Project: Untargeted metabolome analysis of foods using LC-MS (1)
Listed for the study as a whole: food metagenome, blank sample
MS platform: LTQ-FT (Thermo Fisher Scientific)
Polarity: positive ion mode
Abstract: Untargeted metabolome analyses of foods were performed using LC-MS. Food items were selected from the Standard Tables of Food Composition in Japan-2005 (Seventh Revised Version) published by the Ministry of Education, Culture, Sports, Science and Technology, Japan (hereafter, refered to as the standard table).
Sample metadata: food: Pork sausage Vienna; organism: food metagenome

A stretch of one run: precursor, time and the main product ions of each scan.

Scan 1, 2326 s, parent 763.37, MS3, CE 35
723.3267 999
709.0282 834
703.5918 452
673.5040 431
740.4547 216
720.4979 175
627.6407 147
445.1531 140
694.1005 79
710.1971 68

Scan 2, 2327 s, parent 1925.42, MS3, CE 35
1826.6296 999
1903.4373 984
1862.2610 755
1640.7000 390
1871.6182 315
1873.2646 186
1884.4641 155
1902.1685 146
1923.4187 142
1905.8342 137
1907.8279 109
1919.6846 107
1789.7041 106
1899.6050 99
1740.0771 95
1782.4011 94
1914.5312 88
1814.6794 87
1895.5405 72
1878.4390 71
1654.8640 70
1917.3538 65

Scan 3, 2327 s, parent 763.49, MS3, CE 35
709.3062 999
442.2804 303
627.5453 89
557.3704 83
592.0861 67

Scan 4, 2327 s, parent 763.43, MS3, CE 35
723.2362 999
593.1190 530
747.9463 513
641.9223 293
591.6135 217
740.6306 156
415.2517 154
756.3211 129
442.2102 99
459.9327 58

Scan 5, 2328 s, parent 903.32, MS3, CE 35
838.7881 999
853.5134 356

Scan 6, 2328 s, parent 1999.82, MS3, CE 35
1955.4890 999
1950.5745 996
1973.5376 949
1991.3655 896
1886.5859 886
1971.2832 652
1939.7815 563
1934.0127 557
1988.5647 477
1985.2058 462
1918.5598 427
1974.9744 300
1963.0837 263
1636.0894 227
1830.9761 220
1956.1162 205
1925.8452 200
1966.0459 196
1891.1440 169
1944.8679 165
1976.3552 161
1929.7102 136

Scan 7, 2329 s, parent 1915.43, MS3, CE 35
1888.5583 999
1906.8801 959
1881.3909 643
1799.8318 300
1852.1902 296
1901.7239 277
1866.3062 262
1756.5564 198
1828.0657 168
1882.1277 127
1880.4407 99
1553.1240 88
1892.2957 86
1900.9324 64
1898.3389 54
1868.8730 50
1815.7031 47
1855.7498 46
1746.5249 44
1884.2227 43
1912.4260 42
1566.9480 38

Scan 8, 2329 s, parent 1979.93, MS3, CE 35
1899.6987 999
1829.9863 899
1966.2993 724
1934.7859 630
1913.7285 425
1904.9939 295
1864.8184 282
1961.2107 233
1963.3018 221
1954.6492 214
1957.6316 198
1921.1887 195
1922.9451 163
1764.8296 149
1877.2993 130
1965.3347 123
1775.7310 119
1779.8301 112
1906.8987 109
1806.2363 104
1682.0894 99
1891.1060 96

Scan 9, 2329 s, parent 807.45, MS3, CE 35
750.1585 999
333.9918 922
390.3309 446
402.4121 362
430.1576 195

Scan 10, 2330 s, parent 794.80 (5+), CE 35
878.5322 999
926.5092 790
846.4915 702
768.9529 683
910.5030 637
935.2590 559
767.4910 464
1976.5123 429
730.4923 335
813.4931 333
1006.9440 323
1886.0890 311
845.6860 304
784.1647 279
1838.9587 265
983.1689 236
1964.0729 227
1936.7894 212
775.6694 211
776.3749 195
1952.1082 193
1050.5283 193

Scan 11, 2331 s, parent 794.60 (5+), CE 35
1968.0310 999
878.4150 627
1999.3448 537
768.8551 500
926.4413 437
846.0010 414
983.4231 367
767.1635 351
1969.7545 339
935.0997 336
935.7029 316
1929.1998 284
1988.4122 240
1992.8278 234
730.6270 217
910.3148 184
945.7641 178
961.0518 175
1942.6331 167
939.5666 164
846.6916 160
1972.4476 156

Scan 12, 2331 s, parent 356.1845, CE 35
311.1362 999
280.1677 441
285.1869 380
296.2294 253
279.1244 230
257.0783 136
312.0741 63
251.1780 57
284.3454 55
283.2143 34
282.2146 32
299.1637 28
313.1307 23
246.9519 20

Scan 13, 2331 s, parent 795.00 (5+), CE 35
768.9068 999
926.4739 937
878.6322 889
846.2560 855
935.5847 750
910.6884 557
813.4836 550
767.2804 486
779.2231 419
783.8652 332
730.5404 329
775.8748 317
1988.9489 317
1006.9025 311
878.0067 303
960.8875 263
903.1201 224
1136.3534 221
1996.2493 220
983.1978 216
728.2431 200
921.9014 192

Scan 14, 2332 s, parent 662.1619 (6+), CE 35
1926.6687 999
1932.7120 974
1948.2571 279
1951.2898 271
1978.2556 265
1759.1809 238
1867.4420 168
1946.4236 156
1931.6315 152
730.6624 149
1999.1971 147
1953.6825 144
1997.6937 140
1918.4069 126
767.4019 125
1966.0006 94
1906.1316 87
1981.9464 85
1996.7706 84
1969.1884 80
1879.8044 77
770.7643 69

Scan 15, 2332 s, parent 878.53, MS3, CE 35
748.1879 999
573.0618 639
378.2133 73

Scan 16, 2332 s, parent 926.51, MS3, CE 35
911.4868 999
755.0750 221
896.1647 206
738.0928 132
595.7064 91
823.9839 66
684.2488 58
869.0385 57
827.1536 47
909.1556 34
822.6401 21

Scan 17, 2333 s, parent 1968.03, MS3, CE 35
1968.0359 999
1954.5925 639
1753.3650 214
1792.3232 165
1896.7180 160
1966.3682 153
1826.9448 138
823.5604 126
1908.9766 111
1910.8074 101
1899.9719 89
1930.1387 87
1953.1479 77
1841.4646 76
1911.4688 60
1842.2703 54
1880.1145 54
1965.2239 52
1937.6125 51
1921.6692 50
1901.1042 49
1956.4082 43

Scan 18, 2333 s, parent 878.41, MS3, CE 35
842.0151 999
375.2701 310
305.9359 159
750.3052 159

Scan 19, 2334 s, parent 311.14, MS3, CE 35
279.1135 999
296.1252 910
280.0818 541
283.2657 104
297.1985 89
281.2121 59
251.0541 48
254.9626 35

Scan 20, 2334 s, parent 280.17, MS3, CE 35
265.1321 999
249.2955 136
266.2071 74
251.2694 41
221.0611 37
253.1640 24

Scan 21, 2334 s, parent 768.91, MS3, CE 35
389.0031 999
539.1210 394
334.7180 324

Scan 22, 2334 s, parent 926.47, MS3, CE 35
896.8514 999
834.9713 525
839.8928 345
911.4438 213
912.3550 123
578.3517 115

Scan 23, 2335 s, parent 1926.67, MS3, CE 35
1924.9795 999
1896.5583 852
1862.0813 687
1883.5137 476
1882.4055 449
1825.7493 278
1745.8718 240
1812.9187 216
1877.3865 156
1908.3411 90
1826.6833 89
1856.2905 71
1913.1079 70
1905.7073 59
1898.3445 56
1805.6313 56
1872.1033 52
1822.5686 49
1818.4812 45
1668.5007 44
813.0225 39
1849.0054 38

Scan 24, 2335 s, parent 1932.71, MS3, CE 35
1867.0144 999
1929.2776 602
1878.0737 296
1828.7881 205
1870.3008 128
901.7090 65
1927.0339 52
1825.8965 49
1924.3284 46
1905.8108 44
1561.0781 39
1797.4387 38
1904.4966 36
895.3745 33
1902.0474 31
1920.3782 27
1463.6145 25
1878.7703 24
1752.7104 24
1913.0364 23
922.7891 22
1857.4084 20

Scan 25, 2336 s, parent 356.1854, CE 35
311.1617 999
296.1213 406
280.2217 376
279.1425 277
285.1135 265
257.1660 135
283.2129 70
312.2225 49
264.0170 40
314.8776 26

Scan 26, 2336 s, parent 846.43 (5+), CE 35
943.2792 999
832.1039 998
820.7917 684
910.8955 628
878.1921 536
1948.0370 525
975.5381 515
1959.7506 474
795.3735 462
713.2378 321
827.5528 275
1982.2019 275
836.0745 262
1964.8412 229
824.2189 187
817.2460 177
971.2303 170
974.7296 159
1901.0961 155
906.7084 152
776.6777 152
1943.2340 144

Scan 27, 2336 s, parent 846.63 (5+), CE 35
832.1780 999
910.9844 940
820.8471 850
878.2713 824
943.2519 768
795.3212 418
975.1700 408
827.5068 385
713.3853 347
835.8271 331
1973.3131 214
1932.8337 206
970.9526 206
1891.9708 179
781.2361 177
1923.4059 166
731.0601 165
824.4792 156
780.3655 145
860.2689 138
944.6006 131
748.9604 131

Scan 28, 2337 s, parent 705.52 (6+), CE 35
795.2290 999
692.5980 979
684.1465 691
689.5540 551
827.2370 521
832.0480 464
754.8060 450
1991.9650 361
780.5386 310
776.9702 264
694.0082 234
1966.0726 224
1985.7716 221
731.1295 204
827.9073 199
781.2195 189
820.7802 188
868.2919 173
726.0533 170
1989.1276 160
695.0878 146
1939.6217 143

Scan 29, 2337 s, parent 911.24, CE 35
862.1197 999
874.5287 942
873.7300 674
891.0959 606
888.2917 479
885.5607 445
884.2294 310
583.9528 293
892.2591 283
658.9908 246
820.6962 241
588.0739 229
730.5178 216
729.8077 213
457.2039 194
893.2841 190
867.4782 180
877.3502 179
883.2068 166
800.7088 144
879.3762 137
842.2978 127

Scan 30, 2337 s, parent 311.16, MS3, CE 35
279.1263 999
296.2056 912
280.1952 668
206.2679 57
281.3003 44
251.3983 39
246.8352 21
